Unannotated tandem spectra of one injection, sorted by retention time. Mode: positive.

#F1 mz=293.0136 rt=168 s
102.092 (0.22)
120.056 (0.09)
122.075 (0.10)
124.120 (0.05)
137.059 (0.05)
151.037 (0.10)
161.005 (0.06)
201.018 (0.09)
202.112 (0.06)
203.063 (0.07)
223.996 (0.08)
231.109 (0.07)
239.186 (0.08)
247.120 (0.07)
270.989 (0.11)
275.095 (0.08)
278.024 (0.07)
293.014 (1.00)

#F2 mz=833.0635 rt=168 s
156.009 (0.02)
271.037 (0.04)
293.014 (1.00)
294.019 (0.12)
295.011 (0.12)
296.010 (0.03)
311.027 (0.09)
563.039 (0.21)
564.047 (0.04)

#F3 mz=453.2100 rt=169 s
123.083 (0.01)
147.114 (0.01)
175.084 (0.02)
211.030 (0.01)
236.076 (0.01)
256.124 (0.01)
274.113 (0.01)
283.130 (0.02)
296.993 (0.01)
333.679 (0.01)
390.662 (0.01)
393.203 (0.02)
404.142 (0.01)
413.072 (0.01)
443.197 (0.01)
451.159 (0.02)
451.218 (0.19)
453.210 (1.00)

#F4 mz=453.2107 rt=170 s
393.210 (0.11)
394.214 (0.04)
451.215 (1.00)
453.210 (0.23)

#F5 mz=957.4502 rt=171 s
197.047 (0.17)
204.083 (0.20)
205.091 (0.10)
215.143 (0.14)
274.092 (1.00)
275.098 (0.13)
276.106 (0.15)
292.103 (0.74)
293.105 (0.13)
296.125 (0.10)
308.195 (0.13)
454.156 (0.16)
584.828 (0.14)
585.320 (0.18)
638.346 (0.11)
730.390 (0.20)
736.599 (0.14)
852.488 (0.11)

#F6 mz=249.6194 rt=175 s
113.988 (0.07)
139.052 (0.13)
145.018 (0.30)
161.066 (0.47)
163.024 (0.30)
165.029 (0.08)
174.066 (0.11)
181.038 (0.14)
183.071 (0.09)
189.041 (0.33)
196.087 (0.13)
205.093 (0.70)
207.055 (0.53)
218.101 (0.14)
227.104 (1.00)
228.106 (0.09)
233.071 (0.40)
248.113 (0.08)

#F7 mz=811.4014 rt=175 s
96.044 (0.14)
126.057 (0.37)
186.074 (0.27)
204.085 (0.56)
211.144 (0.20)
215.140 (0.34)
232.088 (0.13)
274.089 (1.00)
275.092 (0.25)
292.102 (0.59)
308.193 (0.13)
366.145 (0.16)
495.177 (0.40)
584.829 (0.30)
585.320 (0.24)
657.239 (0.17)
658.259 (0.12)
734.429 (0.13)

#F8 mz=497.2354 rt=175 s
437.234 (0.09)
495.242 (1.00)
497.237 (0.33)

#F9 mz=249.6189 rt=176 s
120.048 (0.06)
126.047 (0.08)
145.016 (0.14)
148.057 (0.06)
149.020 (0.07)
155.106 (0.09)
161.065 (0.33)
163.028 (0.09)
183.083 (0.14)
189.038 (0.06)
196.082 (0.06)
205.096 (0.23)
207.054 (0.29)
208.060 (0.05)
214.085 (0.08)
227.104 (1.00)
233.070 (0.31)
239.756 (0.08)

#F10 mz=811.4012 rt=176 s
126.057 (0.21)
138.056 (0.17)
144.064 (0.23)
168.062 (0.17)
183.149 (0.16)
186.076 (0.29)
197.044 (0.26)
204.086 (0.65)
211.146 (0.27)
215.138 (0.27)
274.093 (1.00)
292.102 (0.66)
366.144 (0.30)
495.183 (0.40)
584.834 (0.26)
585.331 (0.39)
751.438 (0.16)
752.430 (0.17)

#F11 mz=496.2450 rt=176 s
437.236 (0.40)
438.234 (0.05)
496.245 (1.00)

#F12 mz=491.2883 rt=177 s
87.043 (0.09)
89.058 (0.33)
103.038 (0.33)
120.078 (0.05)
131.072 (0.06)
133.085 (0.40)
175.095 (0.10)
177.113 (0.31)
191.090 (0.09)
235.116 (0.16)
239.146 (0.05)
279.143 (0.05)
280.142 (0.06)
437.241 (0.30)
455.250 (0.04)
473.258 (1.00)
474.261 (0.27)
491.286 (0.15)

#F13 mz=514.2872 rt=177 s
101.060 (0.03)
102.050 (0.03)
113.072 (0.04)
160.079 (0.04)
187.073 (0.08)
221.078 (0.04)
229.154 (1.00)
230.162 (0.13)
286.142 (0.07)
328.870 (0.03)
453.224 (0.09)
482.758 (0.04)
488.174 (0.03)
511.215 (0.13)
511.254 (0.13)
512.212 (0.06)
512.277 (0.06)
514.290 (0.14)

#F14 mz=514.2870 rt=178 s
126.052 (0.06)
177.037 (0.08)
203.956 (0.08)
206.091 (0.08)
226.083 (0.07)
229.155 (1.00)
230.158 (0.23)
230.797 (0.11)
284.087 (0.06)
402.259 (0.06)
427.694 (0.08)
453.229 (0.11)
510.220 (0.11)
511.233 (0.26)
511.271 (0.19)
512.215 (0.08)
512.274 (0.09)
514.287 (0.13)

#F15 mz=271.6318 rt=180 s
97.119 (0.10)
125.033 (0.09)
139.051 (0.11)
145.018 (0.15)
152.057 (0.08)
156.008 (0.11)
161.066 (0.36)
163.027 (0.12)
183.076 (0.22)
196.085 (0.33)
205.090 (0.18)
207.053 (0.36)
218.104 (0.14)
225.058 (0.10)
227.105 (0.56)
233.070 (0.39)
249.117 (1.00)
251.081 (0.19)

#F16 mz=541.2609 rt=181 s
220.087 (0.02)
481.264 (0.06)
482.264 (0.02)
539.268 (0.83)
541.264 (1.00)

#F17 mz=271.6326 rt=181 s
89.059 (0.08)
145.023 (0.10)
147.118 (0.06)
160.058 (0.09)
161.063 (0.36)
163.027 (0.35)
174.070 (0.16)
183.078 (0.21)
189.042 (0.08)
196.083 (0.14)
206.037 (0.06)
207.053 (0.36)
227.102 (0.23)
229.100 (0.14)
233.070 (0.25)
249.117 (1.00)
251.080 (0.45)
252.087 (0.13)

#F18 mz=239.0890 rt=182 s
89.058 (0.10)
95.062 (0.08)
118.064 (0.10)
133.086 (0.11)
172.994 (0.08)
178.124 (0.14)
215.852 (0.06)
239.090 (1.00)

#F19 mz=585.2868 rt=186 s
87.044 (0.02)
180.176 (0.03)
218.041 (0.02)
312.212 (0.02)
420.459 (0.02)
430.994 (0.03)
525.287 (0.13)
526.293 (0.09)
558.013 (0.03)
583.293 (1.00)
585.287 (0.80)

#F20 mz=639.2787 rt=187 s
86.093 (0.10)
120.079 (0.23)
219.047 (0.07)
221.130 (0.09)
233.183 (0.07)
240.109 (0.11)
249.125 (0.15)
269.092 (0.11)
270.147 (0.07)
336.158 (0.08)
407.141 (0.08)
431.109 (0.06)
462.178 (0.09)
474.208 (0.07)
569.309 (0.26)
602.018 (0.08)
621.263 (0.11)
639.280 (1.00)

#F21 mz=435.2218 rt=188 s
95.016 (0.11)
113.056 (0.09)
116.072 (0.08)
122.072 (0.08)
133.086 (0.10)
137.075 (0.13)
295.149 (0.09)
301.119 (0.09)
315.129 (0.15)
338.229 (0.14)
340.230 (0.10)
385.196 (0.11)
395.103 (0.10)
401.215 (0.09)
405.184 (0.11)
415.133 (0.08)
433.173 (0.11)
435.219 (1.00)

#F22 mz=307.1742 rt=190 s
86.095 (0.14)
89.059 (1.00)
107.068 (0.14)
122.061 (0.30)
133.085 (0.50)
136.074 (0.27)
144.078 (0.81)
163.005 (0.14)
166.018 (0.15)
166.090 (0.44)
177.112 (0.55)
188.100 (0.45)
210.116 (0.22)
221.136 (0.39)
249.133 (0.15)
264.983 (0.15)
270.890 (0.17)
305.158 (0.14)

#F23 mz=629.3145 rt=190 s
142.089 (0.01)
204.073 (0.01)
262.104 (0.02)
294.016 (0.01)
315.150 (0.02)
315.659 (0.02)
317.122 (0.01)
318.137 (0.01)
358.193 (0.02)
479.520 (0.02)
493.162 (0.02)
524.974 (0.01)
546.526 (0.01)
563.249 (0.02)
588.017 (0.02)
627.144 (0.01)
627.322 (0.05)
629.314 (1.00)

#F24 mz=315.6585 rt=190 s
89.059 (0.24)
161.066 (0.08)
163.027 (0.28)
166.088 (0.09)
174.071 (0.13)
177.113 (0.10)
188.104 (0.07)
189.044 (0.18)
205.089 (0.08)
207.054 (0.22)
218.099 (0.11)
233.069 (0.30)
251.081 (0.39)
271.131 (0.13)
277.097 (0.26)
293.145 (0.23)
307.072 (0.08)
315.659 (1.00)

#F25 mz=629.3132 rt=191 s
89.060 (0.02)
185.966 (0.02)
251.120 (0.02)
274.147 (0.08)
315.174 (0.02)
317.167 (0.02)
329.078 (0.04)
505.173 (0.02)
507.493 (0.02)
569.315 (0.18)
570.313 (0.05)
626.203 (0.04)
627.209 (0.04)
627.321 (1.00)
629.315 (0.96)

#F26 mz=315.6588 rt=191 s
89.060 (0.38)
91.077 (0.13)
133.084 (0.14)
142.058 (0.09)
144.078 (0.09)
145.016 (0.26)
161.066 (0.29)
163.027 (0.25)
183.081 (0.20)
207.055 (0.37)
218.099 (0.14)
240.115 (0.08)
251.083 (0.61)
277.094 (0.22)
285.349 (0.15)
293.142 (0.31)
314.148 (0.13)
315.659 (1.00)

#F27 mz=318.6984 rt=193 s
80.055 (0.29)
89.059 (0.95)
102.067 (0.38)
124.082 (0.24)
133.086 (1.00)
146.092 (0.09)
155.098 (0.15)
177.112 (0.37)
212.092 (0.08)
226.075 (0.08)
240.086 (0.08)
241.098 (0.21)
255.112 (0.07)
256.104 (0.10)
283.109 (0.38)
284.111 (0.07)
301.117 (0.18)
302.100 (0.16)

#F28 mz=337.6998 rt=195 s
89.059 (0.63)
103.040 (0.34)
120.085 (0.33)
133.086 (1.00)
144.077 (0.76)
164.071 (0.29)
165.090 (0.37)
166.085 (0.72)
187.024 (0.34)
188.109 (0.55)
189.047 (0.32)
207.059 (0.46)
210.116 (0.45)
232.122 (0.33)
233.066 (0.50)
240.114 (0.60)
277.094 (0.37)
315.155 (0.53)

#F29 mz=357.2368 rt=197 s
89.059 (1.00)
133.084 (0.84)
144.078 (0.57)
145.016 (0.23)
166.092 (0.65)
177.111 (0.58)
188.104 (0.21)
189.047 (0.25)
199.126 (0.20)
207.052 (0.17)
210.115 (0.20)
233.068 (0.19)
251.081 (0.29)
262.124 (0.23)
337.173 (0.35)
340.213 (0.20)
340.712 (0.20)
351.206 (0.32)

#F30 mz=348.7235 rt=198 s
87.045 (0.12)
89.059 (1.00)
124.081 (0.27)
133.086 (0.88)
144.081 (0.09)
155.098 (0.23)
166.090 (0.14)
177.113 (0.57)
188.104 (0.09)
190.123 (0.08)
199.124 (0.28)
210.116 (0.12)
221.139 (0.19)
243.147 (0.10)
265.172 (0.08)
309.204 (0.07)
340.211 (0.13)
340.708 (0.13)

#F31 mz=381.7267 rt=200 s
89.059 (1.00)
133.085 (0.84)
134.089 (0.14)
144.078 (0.33)
166.090 (0.63)
177.112 (0.40)
188.103 (0.48)
210.118 (0.27)
221.141 (0.11)
232.129 (0.20)
233.071 (0.10)
254.140 (0.15)
351.201 (0.12)
362.227 (0.13)
362.726 (0.15)
373.215 (0.63)
373.716 (0.19)
374.220 (0.11)

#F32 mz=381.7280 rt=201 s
89.058 (1.00)
133.085 (0.79)
134.087 (0.18)
144.076 (0.54)
163.028 (0.10)
166.090 (0.81)
177.111 (0.42)
188.103 (0.69)
199.125 (0.13)
210.115 (0.34)
221.142 (0.13)
232.132 (0.21)
254.142 (0.16)
265.163 (0.13)
362.228 (0.16)
362.724 (0.14)
373.212 (0.81)
373.713 (0.14)

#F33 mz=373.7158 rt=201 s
89.059 (1.00)
90.060 (0.14)
107.069 (0.07)
133.086 (0.68)
134.088 (0.07)
144.077 (0.63)
153.084 (0.05)
157.090 (0.08)
166.090 (0.69)
167.091 (0.16)
175.102 (0.10)
177.109 (0.12)
188.102 (0.37)
199.090 (0.08)
247.932 (0.15)
253.064 (0.06)
313.349 (0.06)
358.017 (0.10)

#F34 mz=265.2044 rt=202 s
88.075 (0.06)
89.059 (0.02)
97.064 (0.02)
111.101 (0.03)
157.001 (0.03)
183.151 (0.03)
206.169 (0.03)
207.161 (0.05)
211.158 (0.03)
215.168 (0.03)
216.186 (0.04)
225.027 (0.03)
235.175 (0.11)
241.092 (0.03)
244.180 (0.30)
245.076 (0.03)
253.193 (0.03)
265.204 (1.00)

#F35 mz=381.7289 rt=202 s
89.059 (1.00)
133.086 (0.74)
143.002 (0.17)
144.075 (0.33)
166.090 (0.40)
177.112 (0.46)
187.158 (0.17)
188.106 (0.27)
189.105 (0.30)
210.114 (0.28)
221.138 (0.23)
232.129 (0.82)
251.116 (0.18)
252.995 (0.18)
283.140 (0.19)
283.255 (0.17)
373.210 (0.51)
380.208 (0.21)

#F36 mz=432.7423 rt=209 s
87.042 (0.35)
89.060 (1.00)
133.084 (0.62)
147.065 (0.25)
166.099 (0.31)
173.078 (0.96)
177.112 (0.66)
210.117 (0.62)
228.125 (0.30)
254.139 (0.26)
276.148 (0.47)
415.239 (0.36)
422.779 (0.32)
424.227 (0.34)
425.239 (0.29)
430.237 (0.37)
430.779 (0.31)
431.229 (0.35)

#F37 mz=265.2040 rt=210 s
88.076 (0.09)
112.113 (0.02)
144.090 (0.01)
151.077 (0.02)
198.158 (0.08)
199.160 (0.01)
207.162 (0.14)
208.164 (0.03)
214.168 (0.06)
235.176 (0.37)
236.180 (0.05)
243.302 (0.01)
244.146 (0.02)
244.182 (0.24)
245.185 (0.04)
256.204 (0.02)
260.199 (0.02)
265.204 (1.00)

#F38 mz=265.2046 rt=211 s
88.075 (0.05)
112.109 (0.01)
129.072 (0.02)
157.102 (0.02)
176.029 (0.01)
198.160 (0.05)
199.009 (0.01)
207.163 (0.04)
214.170 (0.02)
216.183 (0.01)
234.058 (0.01)
235.141 (0.01)
235.174 (0.21)
244.181 (0.24)
245.179 (0.02)
247.121 (0.01)
256.199 (0.02)
265.202 (1.00)

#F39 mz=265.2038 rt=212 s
112.110 (0.02)
123.116 (0.01)
151.074 (0.02)
153.126 (0.02)
183.112 (0.01)
192.137 (0.03)
197.138 (0.01)
198.154 (0.04)
205.056 (0.02)
207.160 (0.13)
215.179 (0.02)
228.081 (0.02)
235.174 (0.25)
236.179 (0.04)
244.182 (0.37)
245.186 (0.04)
253.188 (0.01)
265.204 (1.00)

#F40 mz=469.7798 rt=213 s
89.058 (0.77)
133.085 (1.00)
144.078 (0.34)
155.099 (0.11)
166.090 (0.33)
177.113 (0.76)
188.102 (0.29)
210.119 (0.23)
221.138 (0.41)
232.128 (0.28)
243.152 (0.26)
254.140 (0.12)
298.168 (0.12)
391.192 (0.14)
450.278 (0.25)
458.787 (0.31)
461.265 (0.92)
461.769 (0.29)

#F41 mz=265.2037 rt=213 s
88.073 (0.02)
108.082 (0.03)
112.114 (0.04)
171.113 (0.02)
172.129 (0.02)
184.191 (0.02)
192.141 (0.02)
198.156 (0.07)
199.150 (0.01)
205.164 (0.03)
206.173 (0.05)
207.163 (0.11)
214.173 (0.03)
215.177 (0.04)
235.175 (0.29)
236.179 (0.05)
244.180 (0.38)
265.204 (1.00)

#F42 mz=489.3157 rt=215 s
89.059 (1.00)
133.085 (0.99)
144.074 (0.17)
166.090 (0.40)
177.112 (0.97)
188.106 (0.63)
193.048 (0.19)
199.125 (0.19)
210.117 (0.38)
221.138 (0.46)
232.127 (0.31)
254.141 (0.21)
295.691 (0.14)
309.201 (0.18)
472.284 (0.24)
480.801 (0.35)
481.303 (0.32)
483.281 (0.79)

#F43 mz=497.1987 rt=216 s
80.054 (0.07)
87.042 (0.07)
89.059 (0.21)
124.080 (0.04)
133.086 (0.29)
134.090 (0.06)
155.101 (0.09)
177.111 (0.28)
178.114 (0.03)
195.124 (0.04)
199.125 (0.07)
221.138 (0.10)
265.169 (0.04)
490.269 (0.05)
494.271 (0.31)
494.769 (0.19)
495.273 (0.13)
497.198 (1.00)

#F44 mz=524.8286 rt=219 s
89.059 (0.82)
131.069 (0.10)
133.085 (1.00)
144.078 (0.22)
155.100 (0.10)
166.091 (0.24)
177.112 (0.70)
188.103 (0.30)
199.126 (0.11)
210.113 (0.15)
221.138 (0.29)
232.131 (0.08)
243.149 (0.15)
265.166 (0.14)
516.311 (0.08)
516.814 (0.09)
523.275 (0.28)
524.824 (0.08)

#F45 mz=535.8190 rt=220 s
89.059 (0.45)
133.086 (0.44)
144.078 (0.13)
149.025 (0.13)
177.112 (0.45)
188.104 (0.12)
193.050 (1.00)
194.053 (0.19)
210.117 (0.13)
221.137 (0.15)
276.158 (0.14)
516.320 (0.11)
519.244 (0.31)
524.824 (0.11)
525.331 (0.17)
527.306 (0.39)
527.807 (0.21)
535.821 (0.34)

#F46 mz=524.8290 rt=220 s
89.059 (0.90)
133.085 (1.00)
134.086 (0.14)
144.079 (0.12)
155.099 (0.14)
166.091 (0.30)
177.110 (0.81)
188.103 (0.24)
199.126 (0.22)
210.117 (0.11)
221.139 (0.26)
232.126 (0.18)
243.153 (0.18)
254.144 (0.13)
265.169 (0.14)
276.151 (0.11)
516.323 (0.13)
523.277 (0.36)

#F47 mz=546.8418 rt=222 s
87.042 (0.11)
89.059 (1.00)
131.069 (0.10)
133.086 (0.76)
144.075 (0.13)
155.098 (0.12)
166.091 (0.17)
177.112 (0.61)
188.103 (0.19)
193.048 (0.09)
199.126 (0.17)
210.115 (0.09)
221.140 (0.27)
243.153 (0.10)
265.167 (0.10)
353.217 (0.09)
545.286 (0.21)
546.838 (0.17)

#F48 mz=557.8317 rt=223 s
89.059 (0.94)
102.067 (0.11)
133.085 (1.00)
144.079 (0.14)
155.099 (0.33)
166.091 (0.16)
177.111 (0.50)
188.105 (0.11)
199.124 (0.25)
210.115 (0.28)
221.136 (0.19)
232.129 (0.12)
265.165 (0.20)
546.822 (0.13)
547.346 (0.21)
549.317 (0.28)
549.821 (0.36)
557.832 (0.43)

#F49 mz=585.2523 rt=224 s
89.057 (0.02)
357.282 (0.02)
394.202 (0.02)
419.217 (0.02)
582.326 (0.91)
582.825 (0.50)
583.326 (0.23)
585.251 (1.00)

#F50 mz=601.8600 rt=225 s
89.059 (1.00)
133.085 (0.60)
138.056 (0.14)
144.077 (0.27)
177.110 (0.40)
204.085 (0.45)
210.115 (0.21)
221.135 (0.18)
222.101 (0.14)
254.144 (0.15)
504.272 (0.12)
590.869 (0.24)
591.376 (0.24)
593.345 (0.79)
593.849 (0.41)
599.386 (0.31)
599.884 (0.35)
601.862 (0.92)

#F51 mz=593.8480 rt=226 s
80.054 (0.14)
89.059 (0.85)
133.086 (1.00)
155.095 (0.14)
166.088 (0.43)
177.112 (0.65)
188.104 (0.22)
193.049 (0.12)
210.115 (0.12)
221.141 (0.37)
230.154 (0.14)
232.129 (0.17)
243.151 (0.16)
254.142 (0.19)
265.166 (0.16)
590.874 (0.13)
591.373 (0.12)
593.847 (0.17)

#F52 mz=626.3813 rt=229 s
89.058 (0.16)
102.066 (0.03)
124.081 (0.04)
133.086 (0.25)
155.098 (0.07)
177.113 (0.24)
199.125 (0.11)
221.138 (0.10)
243.151 (0.06)
265.164 (0.04)
541.009 (0.07)
615.358 (0.03)
615.866 (0.03)
622.032 (0.05)
623.031 (1.00)
623.870 (0.06)
624.035 (0.30)
624.367 (0.04)

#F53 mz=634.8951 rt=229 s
87.045 (0.19)
89.059 (0.91)
133.085 (1.00)
134.091 (0.12)
144.078 (0.20)
155.101 (0.11)
166.090 (0.11)
177.111 (0.30)
221.141 (0.25)
232.130 (0.15)
243.152 (0.21)
254.141 (0.17)
265.167 (0.10)
298.169 (0.10)
317.710 (0.10)
626.371 (0.18)
633.335 (0.28)
634.901 (0.30)

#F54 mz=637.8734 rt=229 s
87.042 (0.29)
89.058 (0.87)
133.085 (1.00)
166.093 (0.12)
177.113 (0.76)
178.114 (0.09)
188.101 (0.29)
199.125 (0.19)
210.123 (0.15)
221.141 (0.28)
232.128 (0.21)
243.145 (0.11)
254.142 (0.22)
479.239 (0.09)
620.877 (0.11)
626.373 (0.12)
634.898 (0.15)
637.870 (0.19)

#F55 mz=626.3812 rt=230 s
89.059 (0.14)
133.085 (0.13)
177.112 (0.06)
199.124 (0.04)
221.138 (0.05)
245.936 (0.05)
267.941 (0.04)
285.954 (0.03)
351.961 (0.02)
478.982 (0.03)
540.003 (0.03)
541.008 (0.07)
542.013 (0.02)
559.028 (0.03)
622.029 (0.03)
623.032 (1.00)
624.032 (0.27)
624.372 (0.03)

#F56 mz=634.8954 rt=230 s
89.059 (0.92)
131.067 (0.17)
133.086 (1.00)
144.085 (0.17)
155.101 (0.18)
166.090 (0.33)
168.109 (0.20)
177.111 (0.71)
188.105 (0.37)
210.116 (0.23)
221.137 (0.32)
252.162 (0.21)
265.163 (0.38)
317.706 (0.14)
318.197 (0.21)
502.228 (0.15)
627.384 (0.14)
634.894 (0.23)

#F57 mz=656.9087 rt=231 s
89.059 (1.00)
117.092 (0.10)
131.071 (0.11)
133.085 (0.91)
162.006 (0.09)
177.110 (0.27)
188.103 (0.16)
210.115 (0.17)
221.139 (0.23)
241.137 (0.10)
252.169 (0.09)
254.142 (0.15)
265.167 (0.12)
274.183 (0.11)
298.168 (0.10)
502.234 (0.09)
655.349 (0.42)
656.905 (0.26)

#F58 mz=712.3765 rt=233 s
89.059 (0.10)
133.089 (0.16)
149.023 (0.25)
157.057 (0.04)
177.112 (0.05)
193.050 (1.00)
194.054 (0.13)
229.987 (0.04)
237.076 (0.15)
277.108 (0.04)
369.152 (0.08)
604.336 (0.05)
626.947 (0.04)
636.966 (0.04)
695.353 (0.16)
696.355 (0.06)
708.905 (0.06)
712.377 (0.63)

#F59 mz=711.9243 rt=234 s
89.059 (0.27)
133.087 (0.27)
149.024 (0.08)
155.101 (0.14)
177.113 (0.21)
193.050 (0.52)
221.140 (0.17)
232.137 (0.08)
695.344 (0.11)
700.923 (0.09)
700.950 (0.09)
701.402 (0.12)
701.448 (0.17)
701.942 (0.10)
703.429 (0.16)
709.446 (0.41)
709.942 (0.19)
711.923 (1.00)

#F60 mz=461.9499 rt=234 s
80.055 (0.16)
87.041 (0.04)
89.058 (0.54)
102.067 (0.24)
111.075 (0.07)
124.081 (0.22)
131.070 (0.09)
133.085 (1.00)
146.093 (0.11)
155.101 (0.31)
161.131 (0.07)
164.107 (0.06)
177.112 (0.61)
199.129 (0.16)
221.140 (0.17)
243.147 (0.07)
288.163 (0.08)
460.338 (0.05)

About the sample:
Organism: Homo sapiens
Mass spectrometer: maXis impact HD
Preparation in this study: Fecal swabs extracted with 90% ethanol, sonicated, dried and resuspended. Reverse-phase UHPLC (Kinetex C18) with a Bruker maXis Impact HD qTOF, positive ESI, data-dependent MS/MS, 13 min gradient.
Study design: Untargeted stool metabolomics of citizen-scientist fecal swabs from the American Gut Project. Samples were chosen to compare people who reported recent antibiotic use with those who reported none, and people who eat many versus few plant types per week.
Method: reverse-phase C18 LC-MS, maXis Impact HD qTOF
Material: stool (fecal swab)
Extract: 90% ethanol-water
Project: American Gut Phase 1 - Metabolomics
Repository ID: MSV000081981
